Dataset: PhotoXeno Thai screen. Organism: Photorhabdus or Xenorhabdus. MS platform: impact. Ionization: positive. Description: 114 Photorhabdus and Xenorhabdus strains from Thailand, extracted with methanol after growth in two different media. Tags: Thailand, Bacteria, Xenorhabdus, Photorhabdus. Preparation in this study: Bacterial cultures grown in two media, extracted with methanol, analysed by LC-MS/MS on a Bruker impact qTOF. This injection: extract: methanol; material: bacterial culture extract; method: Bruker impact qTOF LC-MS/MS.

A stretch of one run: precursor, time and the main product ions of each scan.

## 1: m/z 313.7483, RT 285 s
peak 313.7523 I=12; peak 305.2390 I=2; peak 302.2632 I=2; peak 301.2600 I=12; peak 241.1551 I=2; peak 227.1753 I=5; peak 220.1679 I=7; peak 214.1633 I=6; peak 213.1598 I=47; peak 197.1366 I=1; peak 196.1331 I=10; peak 189.1789 I=3; peak 188.1758 I=28; peak 186.1683 I=2; peak 185.1649 I=21; peak 171.1493 I=6; peak 150.1294 I=6; peak 143.0892 I=8; peak 142.0858 I=98; peak 115.0937 I=6; peak 114.0904 I=100; peak 100.0747 I=2

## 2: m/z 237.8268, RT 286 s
peak 237.8308 I=4; peak 233.1757 I=4; peak 229.1727 I=3; peak 225.1708 I=10; peak 222.1603 I=5; peak 221.1596 I=20; peak 209.1639 I=3; peak 197.1641 I=3; peak 194.1645 I=3; peak 188.1511 I=42; peak 185.1029 I=3; peak 183.1487 I=6; peak 171.1232 I=3; peak 166.0865 I=16; peak 159.0920 I=9; peak 158.0843 I=3; peak 157.1077 I=6; peak 154.0974 I=11; peak 141.1133 I=3; peak 140.0807 I=5; peak 132.0803 I=4; peak 131.0496 I=3; peak 130.0970 I=8; peak 129.1017 I=4; peak 126.1019 I=32; peak 121.0832 I=8; peak 120.0799 I=100; peak 120.0449 I=3; peak 115.0859 I=23; peak 114.1017 I=7; peak 112.0861 I=32; peak 111.0920 I=4; peak 103.0533 I=9; peak 97.0746 I=7

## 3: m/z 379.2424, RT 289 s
peak 379.2455 I=100; peak 371.2336 I=1; peak 370.7329 I=1; peak 362.2198 I=1; peak 350.2227 I=1; peak 349.7214 I=2; peak 348.2216 I=1; peak 318.1810 I=1; peak 301.2346 I=1; peak 288.2051 I=1; peak 287.2086 I=2; peak 286.7071 I=9; peak 286.2060 I=29; peak 284.2079 I=1; peak 283.2248 I=1; peak 277.6927 I=1; peak 277.2009 I=1; peak 263.2035 I=1; peak 256.2130 I=1; peak 253.1659 I=1; peak 239.1867 I=1; peak 230.1647 I=3; peak 225.1703 I=1; peak 221.1590 I=1; peak 205.0977 I=3; peak 189.0733 I=1; peak 188.0706 I=6; peak 160.0958 I=1; peak 159.0920 I=6; peak 146.0593 I=1; peak 140.0811 I=1; peak 130.0646 I=1; peak 126.1021 I=3; peak 115.0860 I=1; peak 112.0861 I=2

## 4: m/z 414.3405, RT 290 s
peak 412.1890 I=15; peak 398.1718 I=14; peak 379.7509 I=24; peak 379.2451 I=100; peak 313.7770 I=13; peak 313.7491 I=20; peak 297.0988 I=15; peak 291.1268 I=14; peak 288.1998 I=14; peak 286.2077 I=17; peak 281.0896 I=15; peak 268.1388 I=16; peak 265.1096 I=16; peak 219.1123 I=14; peak 213.0668 I=23; peak 213.0132 I=13; peak 205.1013 I=15; peak 203.0854 I=17; peak 201.0574 I=16; peak 195.0758 I=15; peak 188.0696 I=33; peak 168.0998 I=15; peak 157.0637 I=15; peak 149.0233 I=43; peak 145.0957 I=13; peak 142.0856 I=31; peak 136.0783 I=14; peak 133.0628 I=13; peak 130.0653 I=39; peak 129.1014 I=24; peak 123.0515 I=19; peak 120.0785 I=29; peak 114.0913 I=81; peak 112.0861 I=17; peak 111.0935 I=14; peak 104.0518 I=20

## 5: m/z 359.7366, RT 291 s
peak 359.7403 I=100; peak 351.2271 I=1; peak 343.2788 I=1; peak 338.7313 I=1; peak 330.2179 I=2; peak 328.7139 I=1; peak 326.2438 I=1; peak 301.2350 I=2; peak 288.2029 I=1; peak 287.2091 I=1; peak 286.7070 I=9; peak 286.2061 I=26; peak 284.2079 I=2; peak 283.2264 I=1; peak 277.6928 I=1; peak 263.2049 I=1; peak 256.2126 I=2; peak 253.1663 I=2; peak 239.1877 I=2; peak 230.1653 I=4; peak 225.1710 I=1; peak 222.1606 I=1; peak 221.1575 I=2; peak 213.1604 I=1; peak 185.1642 I=1; peak 166.0866 I=2; peak 142.0855 I=2; peak 140.0808 I=1; peak 134.0258 I=2; peak 126.1018 I=4; peak 120.0801 I=7; peak 115.0860 I=2; peak 114.0899 I=2; peak 112.0868 I=3; peak 97.0748 I=1; peak 95.0585 I=1

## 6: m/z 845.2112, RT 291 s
peak 845.2139 I=4; peak 633.2109 I=2; peak 541.0388 I=1; peak 540.0353 I=7; peak 410.0264 I=4; peak 350.0754 I=2; peak 349.0733 I=12; peak 348.0706 I=100; peak 288.1810 I=1; peak 232.0834 I=2; peak 137.0639 I=4; peak 136.0612 I=82; peak 126.0545 I=2; peak 97.0272 I=3

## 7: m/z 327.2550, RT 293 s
peak 327.2565 I=1; peak 312.2293 I=4; peak 294.2274 I=1; peak 245.1331 I=1; peak 231.1995 I=2; peak 230.1976 I=11; peak 217.1382 I=2; peak 215.1867 I=2; peak 214.1686 I=1; peak 213.1675 I=9; peak 199.1443 I=8; peak 196.1336 I=2; peak 188.1749 I=4; peak 185.1654 I=10; peak 172.1527 I=3; peak 171.1491 I=31; peak 143.0889 I=4; peak 142.0861 I=38; peak 141.1129 I=1; peak 131.1289 I=5; peak 131.0487 I=1; peak 118.0678 I=10; peak 115.0939 I=7; peak 114.0906 I=100; peak 100.1111 I=1; peak 100.0747 I=4; peak 99.0906 I=2; peak 97.0747 I=1

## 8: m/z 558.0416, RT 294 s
peak 556.3322 I=41; peak 446.2035 I=29; peak 443.2546 I=21; peak 406.2563 I=18; peak 397.2198 I=15; peak 379.2423 I=32; peak 360.1896 I=14; peak 349.1502 I=34; peak 348.0710 I=14; peak 332.1212 I=18; peak 329.1540 I=26; peak 326.2485 I=14; peak 310.2115 I=60; peak 284.1395 I=28; peak 263.0997 I=14; peak 256.1463 I=25; peak 247.1259 I=35; peak 227.1393 I=15; peak 212.1451 I=18; peak 212.1023 I=15; peak 211.1442 I=100; peak 209.0924 I=17; peak 197.1284 I=44; peak 187.0894 I=14; peak 183.1498 I=58; peak 181.0963 I=27; peak 169.1315 I=35; peak 159.0920 I=40; peak 137.0792 I=14; peak 136.0753 I=94; peak 136.0626 I=57; peak 133.0860 I=36; peak 126.1032 I=16; peak 125.0714 I=19; peak 120.0795 I=27; peak 116.0702 I=20

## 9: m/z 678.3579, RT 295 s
peak 678.3617 I=24; peak 676.3167 I=30; peak 674.3632 I=46; peak 670.8494 I=21; peak 670.3484 I=29; peak 669.8524 I=100; peak 668.5217 I=20; peak 661.3475 I=27; peak 656.2498 I=20; peak 648.8578 I=19; peak 640.5955 I=20; peak 625.8359 I=18; peak 623.6739 I=21; peak 587.2837 I=19; peak 576.5452 I=21; peak 565.2009 I=18; peak 547.3281 I=25; peak 449.7648 I=18; peak 432.2133 I=22; peak 379.2470 I=31; peak 378.0802 I=18; peak 365.1896 I=25; peak 357.2353 I=18; peak 348.0729 I=17; peak 344.1679 I=34; peak 341.1820 I=95; peak 331.1294 I=18; peak 313.1367 I=24; peak 302.2109 I=21; peak 281.0559 I=18; peak 257.0999 I=27; peak 217.1372 I=18; peak 187.1085 I=18; peak 177.1116 I=27; peak 136.0632 I=38; peak 110.0712 I=23

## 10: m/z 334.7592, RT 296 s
peak 334.7631 I=14; peak 327.2485 I=8; peak 326.2455 I=40; peak 301.2604 I=1; peak 294.2291 I=2; peak 241.1551 I=1; peak 240.1818 I=2; peak 231.2005 I=2; peak 230.1976 I=16; peak 229.1881 I=1; peak 227.1760 I=2; peak 214.1640 I=5; peak 213.1608 I=45; peak 196.1339 I=2; peak 188.1758 I=3; peak 186.1680 I=4; peak 185.1649 I=38; peak 143.0893 I=6; peak 142.0858 I=84; peak 131.1286 I=5; peak 115.0938 I=7; peak 114.0905 I=100; peak 100.0747 I=4

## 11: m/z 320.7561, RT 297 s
peak 320.7603 I=19; peak 315.2763 I=6; peak 312.2469 I=2; peak 301.2600 I=10; peak 301.0710 I=2; peak 259.0608 I=8; peak 255.1689 I=2; peak 241.1914 I=3; peak 228.1792 I=5; peak 227.1756 I=40; peak 214.1632 I=3; peak 213.1597 I=29; peak 210.1493 I=8; peak 202.1915 I=2; peak 200.1826 I=2; peak 199.1809 I=12; peak 196.1327 I=6; peak 191.0699 I=2; peak 189.1789 I=3; peak 188.1759 I=35; peak 186.1684 I=2; peak 185.1647 I=12; peak 171.1491 I=7; peak 157.1375 I=5; peak 157.1053 I=2; peak 156.1017 I=20; peak 151.0390 I=6; peak 150.1294 I=5; peak 143.0891 I=8; peak 142.0858 I=94; peak 128.1062 I=23; peak 127.0380 I=2; peak 115.0939 I=7; peak 114.0905 I=100; peak 101.1132 I=2; peak 100.1111 I=28

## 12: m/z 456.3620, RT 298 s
peak 456.3661 I=95; peak 454.2619 I=7; peak 439.3295 I=7; peak 344.2839 I=15; peak 343.2805 I=79; peak 342.1849 I=8; peak 335.2664 I=24; peak 334.7625 I=59; peak 326.2478 I=21; peak 263.1413 I=8; peak 249.0999 I=8; peak 236.0985 I=7; peak 232.1355 I=15; peak 231.0663 I=7; peak 230.1993 I=28; peak 229.1534 I=9; peak 229.0986 I=8; peak 227.1764 I=8; peak 213.1603 I=25; peak 201.1068 I=7; peak 196.1311 I=7; peak 189.0889 I=10; peak 185.1662 I=20; peak 159.0885 I=14; peak 158.0692 I=7; peak 150.0540 I=12; peak 145.1450 I=7; peak 143.0901 I=10; peak 142.0856 I=96; peak 130.0626 I=8; peak 129.1030 I=7; peak 120.0806 I=9; peak 115.0934 I=12; peak 114.0908 I=100; peak 110.0694 I=13; peak 96.0802 I=7

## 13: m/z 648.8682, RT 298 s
peak 648.8732 I=25; peak 644.8212 I=9; peak 644.3223 I=23; peak 643.8216 I=34; peak 642.3639 I=3; peak 641.8639 I=9; peak 641.3604 I=21; peak 640.8603 I=64; peak 640.3604 I=100; peak 632.3511 I=4; peak 631.8477 I=5; peak 631.3537 I=9; peak 622.3282 I=4; peak 621.8287 I=8; peak 619.3678 I=5; peak 618.8663 I=12; peak 618.3652 I=19; peak 574.8328 I=2; peak 574.3334 I=3; peak 524.8040 I=2; peak 440.2527 I=2; peak 429.2154 I=3; peak 343.2806 I=3; peak 335.7657 I=3; peak 335.2646 I=5; peak 334.7624 I=20; peak 312.1924 I=8; peak 298.1776 I=8; peak 241.1550 I=13; peak 227.1387 I=11; peak 213.1602 I=3; peak 177.1109 I=3; peak 155.0698 I=4; peak 133.0854 I=9; peak 133.0602 I=6; peak 101.0701 I=2

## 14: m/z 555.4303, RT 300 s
peak 555.4349 I=100; peak 509.7929 I=13; peak 430.8739 I=15; peak 425.8817 I=19; peak 391.2495 I=15; peak 379.7445 I=21; peak 344.2740 I=16; peak 343.2834 I=33; peak 335.2664 I=30; peak 334.7642 I=18; peak 332.6651 I=13; peak 326.2424 I=51; peak 273.1205 I=18; peak 270.1833 I=31; peak 255.1700 I=19; peak 227.1740 I=17; peak 213.1633 I=14; peak 211.1440 I=34; peak 201.1033 I=20; peak 195.1164 I=19; peak 183.1478 I=16; peak 159.0909 I=15; peak 157.0975 I=27; peak 156.1008 I=19; peak 151.0371 I=16; peak 150.0517 I=14; peak 142.0852 I=35; peak 136.0750 I=15; peak 131.0453 I=14; peak 130.0502 I=13; peak 129.1020 I=30; peak 128.1051 I=16; peak 126.0568 I=14; peak 120.0793 I=29; peak 102.0542 I=14; peak 98.0591 I=16

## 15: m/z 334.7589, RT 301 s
peak 334.7630 I=22; peak 328.2513 I=1; peak 327.2487 I=9; peak 326.2453 I=53; peak 301.2600 I=1; peak 294.2290 I=2; peak 241.1555 I=2; peak 240.1821 I=2; peak 231.2001 I=2; peak 230.1978 I=19; peak 229.1878 I=2; peak 227.1762 I=3; peak 214.1640 I=7; peak 213.1607 I=56; peak 196.1340 I=3; peak 188.1759 I=3; peak 186.1683 I=5; peak 185.1649 I=48; peak 171.1491 I=1; peak 143.0891 I=7; peak 142.0859 I=94; peak 131.1288 I=6; peak 115.0939 I=7; peak 114.0906 I=100; peak 100.1112 I=2; peak 100.0747 I=4

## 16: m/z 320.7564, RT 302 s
peak 320.7601 I=17; peak 318.1657 I=3; peak 315.2758 I=4; peak 312.2460 I=3; peak 302.2627 I=2; peak 301.2603 I=9; peak 255.1706 I=2; peak 241.1923 I=3; peak 228.1788 I=4; peak 227.1754 I=38; peak 220.1684 I=4; peak 214.1628 I=4; peak 213.1597 I=37; peak 210.1492 I=7; peak 202.1909 I=9; peak 200.1844 I=1; peak 199.1807 I=9; peak 196.1330 I=9; peak 189.1784 I=3; peak 188.1760 I=31; peak 186.1677 I=2; peak 185.1646 I=20; peak 171.1494 I=6; peak 157.1373 I=7; peak 157.1052 I=2; peak 156.1014 I=24; peak 150.1294 I=4; peak 143.0888 I=7; peak 142.0857 I=95; peak 129.1094 I=3; peak 128.1062 I=35; peak 115.0936 I=5; peak 114.0905 I=99; peak 101.1140 I=7; peak 100.1110 I=100; peak 100.0745 I=3

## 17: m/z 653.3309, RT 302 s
peak 653.3351 I=100; peak 645.3252 I=2; peak 644.8219 I=10; peak 644.3224 I=20; peak 643.8215 I=22; peak 641.3622 I=1; peak 640.8555 I=2; peak 640.3605 I=2; peak 635.8026 I=1; peak 635.3079 I=2; peak 632.3522 I=2; peak 622.8244 I=2; peak 622.3262 I=3; peak 621.8267 I=4; peak 613.3374 I=1; peak 531.2567 I=1; peak 530.7531 I=1; peak 528.2602 I=1; peak 495.2352 I=2; peak 464.7296 I=1; peak 429.2175 I=4; peak 334.7630 I=1; peak 299.1782 I=2; peak 298.1768 I=13; peak 241.1565 I=1; peak 228.1428 I=2; peak 227.1395 I=17; peak 226.1172 I=1; peak 213.1591 I=1; peak 199.1442 I=5; peak 171.1127 I=1; peak 133.0861 I=2; peak 133.0601 I=3; peak 129.1024 I=3; peak 127.0861 I=2; peak 104.0511 I=2

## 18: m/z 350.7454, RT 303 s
peak 350.7503 I=7; peak 344.2848 I=9; peak 343.3154 I=5; peak 343.2812 I=43; peak 340.2599 I=9; peak 327.2473 I=5; peak 326.2444 I=20; peak 262.1661 I=6; peak 260.2072 I=4; peak 246.1364 I=4; peak 245.1332 I=22; peak 230.1967 I=9; peak 229.1671 I=4; peak 227.1734 I=8; peak 217.1371 I=19; peak 214.1626 I=6; peak 213.1608 I=45; peak 205.0970 I=4; peak 199.1810 I=5; peak 188.1754 I=4; peak 186.1678 I=3; peak 185.1651 I=30; peak 174.0584 I=5; peak 169.1333 I=10; peak 156.1016 I=10; peak 143.0903 I=9; peak 142.0859 I=87; peak 131.1275 I=3; peak 128.1051 I=11; peak 120.0791 I=9; peak 118.0677 I=29; peak 114.0906 I=100; peak 104.0497 I=3; peak 101.1137 I=5; peak 100.1110 I=67; peak 100.0753 I=8

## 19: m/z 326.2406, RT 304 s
peak 312.1364 I=12; peak 279.1323 I=11; peak 225.1692 I=11; peak 206.0186 I=13; peak 196.0938 I=21; peak 188.0713 I=24; peak 185.1640 I=16; peak 170.0619 I=17; peak 168.9180 I=15; peak 160.9926 I=13; peak 160.0474 I=18; peak 152.9456 I=75; peak 150.9504 I=17; peak 147.0379 I=16; peak 146.0594 I=12; peak 142.0852 I=29; peak 139.0381 I=14; peak 138.0328 I=25; peak 137.9217 I=20; peak 134.9767 I=13; peak 133.0307 I=19; peak 132.0786 I=14; peak 129.0689 I=12; peak 128.1083 I=15; peak 124.0857 I=16; peak 123.0904 I=12; peak 121.0282 I=11; peak 120.0805 I=23; peak 118.0653 I=11; peak 116.9674 I=24; peak 114.0904 I=85; peak 112.0850 I=11; peak 107.0479 I=15; peak 104.0511 I=13; peak 101.1143 I=12; peak 100.1110 I=100

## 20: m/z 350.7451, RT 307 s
peak 350.7487 I=15; peak 344.2848 I=9; peak 343.2819 I=59; peak 337.6517 I=1; peak 337.1510 I=4; peak 336.6507 I=6; peak 327.2521 I=1; peak 326.2458 I=8; peak 294.2285 I=1; peak 249.1322 I=1; peak 246.1359 I=2; peak 245.1317 I=12; peak 230.1981 I=9; peak 219.1314 I=1; peak 218.1397 I=3; peak 217.1365 I=31; peak 214.1626 I=1; peak 213.1622 I=8; peak 196.1320 I=2; peak 188.1740 I=2; peak 185.1644 I=6; peak 173.0420 I=11; peak 169.1351 I=2; peak 150.0575 I=1; peak 143.0897 I=2; peak 142.0859 I=35; peak 131.1288 I=3; peak 120.0640 I=5; peak 119.0712 I=7; peak 118.0678 I=100; peak 117.0688 I=2; peak 115.0939 I=2; peak 114.0908 I=34; peak 104.0517 I=2; peak 100.1117 I=2; peak 100.0744 I=2

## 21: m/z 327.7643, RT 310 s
peak 327.7682 I=20; peak 326.2430 I=5; peak 315.2759 I=7; peak 301.2597 I=5; peak 242.1942 I=3; peak 241.1910 I=7; peak 234.1841 I=5; peak 228.1784 I=4; peak 227.1757 I=31; peak 222.0235 I=3; peak 213.1596 I=12; peak 210.1499 I=8; peak 202.1918 I=10; peak 199.1810 I=16; peak 196.1329 I=3; peak 196.0951 I=15; peak 188.1756 I=27; peak 185.1645 I=10; peak 177.1127 I=4; peak 172.0396 I=4; peak 171.1494 I=7; peak 159.0919 I=4; peak 157.1379 I=4; peak 157.1042 I=5; peak 156.1016 I=42; peak 144.0754 I=5; peak 143.0898 I=3; peak 142.0859 I=59; peak 133.0860 I=11; peak 129.1091 I=4; peak 128.1062 I=51; peak 115.0918 I=3; peak 114.0905 I=70; peak 103.1217 I=5; peak 101.1141 I=6; peak 100.1108 I=100

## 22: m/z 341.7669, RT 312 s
peak 341.7708 I=25; peak 340.2605 I=33; peak 340.1784 I=9; peak 327.2492 I=5; peak 326.2463 I=23; peak 294.2286 I=1; peak 255.1706 I=2; peak 244.2132 I=4; peak 241.1547 I=1; peak 240.1818 I=2; peak 231.2002 I=2; peak 230.1976 I=18; peak 228.1797 I=3; peak 227.1759 I=26; peak 214.1646 I=4; peak 213.1612 I=32; peak 210.1486 I=2; peak 200.1836 I=3; peak 199.1806 I=21; peak 196.1338 I=2; peak 188.1759 I=3; peak 186.1684 I=3; peak 185.1648 I=31; peak 157.1050 I=2; peak 156.1015 I=19; peak 145.1441 I=1; peak 143.0891 I=6; peak 142.0858 I=83; peak 131.1285 I=5; peak 129.1094 I=2; peak 128.1062 I=26; peak 115.0936 I=6; peak 114.0906 I=95; peak 101.1141 I=7; peak 100.1109 I=100; peak 100.0747 I=3

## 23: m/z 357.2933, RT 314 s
peak 357.2974 I=6; peak 340.2610 I=3; peak 326.2432 I=3; peak 262.1700 I=6; peak 245.1418 I=8; peak 227.1758 I=8; peak 220.0884 I=4; peak 217.1359 I=5; peak 213.1621 I=6; peak 199.1807 I=9; peak 185.1643 I=8; peak 173.0427 I=11; peak 169.1320 I=3; peak 156.1016 I=18; peak 155.0696 I=5; peak 144.0783 I=3; peak 142.0860 I=35; peak 134.0262 I=14; peak 133.0847 I=13; peak 131.1291 I=3; peak 131.0697 I=3; peak 129.1091 I=4; peak 129.0551 I=5; peak 128.1066 I=37; peak 128.0622 I=5; peak 122.0647 I=7; peak 118.0680 I=27; peak 115.0936 I=8; peak 114.0907 I=95; peak 111.0432 I=12; peak 102.0669 I=3; peak 101.1141 I=8; peak 100.1110 I=100; peak 100.0736 I=4; peak 100.0497 I=5; peak 99.0429 I=16

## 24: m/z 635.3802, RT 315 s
peak 633.3968 I=13; peak 624.3029 I=13; peak 618.3240 I=13; peak 599.3263 I=15; peak 551.2892 I=12; peak 424.2648 I=12; peak 423.2612 I=19; peak 393.1562 I=14; peak 360.1914 I=22; peak 358.1944 I=14; peak 355.6665 I=16; peak 326.2013 I=15; peak 310.1429 I=13; peak 309.1794 I=17; peak 289.1548 I=12; peak 279.1006 I=18; peak 263.1378 I=23; peak 261.1592 I=13; peak 239.0842 I=12; peak 238.1026 I=16; peak 221.1398 I=21; peak 219.1496 I=14; peak 211.1402 I=17; peak 199.1447 I=12; peak 187.0715 I=13; peak 187.0570 I=13; peak 177.1117 I=20; peak 175.0962 I=22; peak 145.1458 I=12; peak 135.0900 I=12; peak 134.0893 I=22; peak 134.0265 I=18; peak 133.0854 I=100; peak 130.0659 I=12; peak 126.0549 I=17; peak 120.0806 I=14

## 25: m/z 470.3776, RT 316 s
peak 470.3792 I=46; peak 433.1969 I=50; peak 401.9863 I=20; peak 374.1667 I=20; peak 373.1776 I=100; peak 360.1903 I=74; peak 357.2967 I=33; peak 339.1746 I=23; peak 338.1711 I=32; peak 263.1393 I=73; peak 250.1427 I=68; peak 233.1194 I=25; peak 232.1357 I=80; peak 229.1543 I=21; peak 223.0464 I=22; peak 215.1087 I=43; peak 211.1431 I=36; peak 209.1275 I=34; peak 201.0879 I=23; peak 199.1803 I=25; peak 183.1505 I=39; peak 174.0631 I=21; peak 152.0697 I=21; peak 149.0592 I=20; peak 144.0674 I=34; peak 142.0863 I=37; peak 142.0509 I=47; peak 141.0646 I=24; peak 134.0277 I=20; peak 131.0454 I=20; peak 120.0808 I=29; peak 114.0893 I=30; peak 111.0449 I=20; peak 100.1118 I=24; peak 98.0586 I=27; peak 97.0288 I=87

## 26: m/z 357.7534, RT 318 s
peak 357.7580 I=15; peak 344.2841 I=6; peak 343.2814 I=34; peak 340.2640 I=9; peak 326.2462 I=7; peak 259.1477 I=6; peak 245.1323 I=10; peak 244.2120 I=6; peak 231.1522 I=14; peak 230.1963 I=6; peak 227.1758 I=15; peak 218.1400 I=4; peak 217.1366 I=17; peak 213.1613 I=12; peak 199.1799 I=8; peak 185.1642 I=11; peak 177.1115 I=7; peak 174.0597 I=4; peak 166.0904 I=7; peak 156.1005 I=8; peak 144.0761 I=12; peak 142.0858 I=45; peak 133.0843 I=15; peak 128.1056 I=11; peak 122.0635 I=4; peak 119.0703 I=6; peak 118.0678 I=100; peak 114.0905 I=52; peak 101.1129 I=4; peak 100.1110 I=67

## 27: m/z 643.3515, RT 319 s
peak 643.3528 I=30; peak 636.8508 I=4; peak 636.3445 I=7; peak 635.8468 I=29; peak 635.3447 I=55; peak 634.8431 I=100; peak 626.8325 I=2; peak 626.3333 I=3; peak 614.3424 I=2; peak 613.8454 I=6; peak 613.3496 I=9; peak 612.8477 I=16; peak 604.8424 I=2; peak 604.3363 I=4; peak 568.8203 I=4; peak 554.8169 I=2; peak 522.2797 I=3; peak 521.7719 I=2; peak 513.2639 I=2; peak 485.2624 I=2; peak 430.2185 I=2; peak 411.2610 I=2; peak 401.1950 I=4; peak 393.2476 I=2; peak 379.2389 I=3; peak 326.2433 I=3; peak 302.1969 I=2; peak 298.1765 I=16; peak 228.1388 I=3; peak 227.1382 I=22; peak 200.1449 I=2; peak 199.1405 I=3; peak 157.1311 I=2; peak 133.0606 I=5; peak 126.0565 I=3; peak 97.0268 I=2

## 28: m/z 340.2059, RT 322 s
peak 327.2473 I=5; peak 326.2445 I=31; peak 259.1493 I=3; peak 245.2148 I=3; peak 244.2145 I=11; peak 231.1525 I=3; peak 230.1984 I=4; peak 227.1784 I=17; peak 214.1632 I=4; peak 213.1601 I=34; peak 208.0804 I=4; peak 202.1937 I=3; peak 199.1808 I=16; peak 188.1752 I=3; peak 188.0705 I=3; peak 186.1702 I=4; peak 185.1648 I=31; peak 171.1490 I=2; peak 156.1015 I=11; peak 143.0887 I=4; peak 142.0855 I=77; peak 134.0265 I=10; peak 133.0862 I=7; peak 132.0510 I=3; peak 131.1287 I=4; peak 131.0488 I=17; peak 128.1064 I=15; peak 128.0707 I=3; peak 124.0785 I=3; peak 118.0686 I=9; peak 115.0941 I=5; peak 114.0907 I=74; peak 102.0669 I=8; peak 101.1141 I=9; peak 100.1107 I=100; peak 100.0743 I=5

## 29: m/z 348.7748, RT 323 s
peak 348.7787 I=15; peak 347.2071 I=2; peak 344.2843 I=4; peak 343.2817 I=24; peak 341.2644 I=3; peak 340.2607 I=19; peak 327.2487 I=2; peak 326.2456 I=8; peak 245.2165 I=1; peak 244.2131 I=11; peak 241.1916 I=4; peak 230.1978 I=5; peak 228.1798 I=3; peak 227.1773 I=19; peak 214.1629 I=1; peak 213.1960 I=3; peak 213.1609 I=12; peak 210.1490 I=2; peak 202.1913 I=2; peak 200.1833 I=2; peak 199.1809 I=16; peak 186.1671 I=1; peak 185.1650 I=13; peak 157.1049 I=1; peak 156.1015 I=14; peak 145.1443 I=3; peak 143.0895 I=3; peak 142.0857 I=37; peak 131.1292 I=2; peak 129.1103 I=2; peak 128.1065 I=22; peak 115.0941 I=3; peak 114.0905 I=45; peak 101.1143 I=7; peak 100.1110 I=100; peak 100.0750 I=2

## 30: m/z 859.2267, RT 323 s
peak 859.2300 I=5; peak 647.2250 I=2; peak 541.0374 I=1; peak 540.0353 I=8; peak 410.0264 I=4; peak 350.0748 I=2; peak 349.0733 I=12; peak 348.0706 I=100; peak 232.0831 I=2; peak 144.0652 I=1; peak 137.0640 I=4; peak 136.0612 I=73; peak 126.0543 I=2; peak 97.0274 I=2
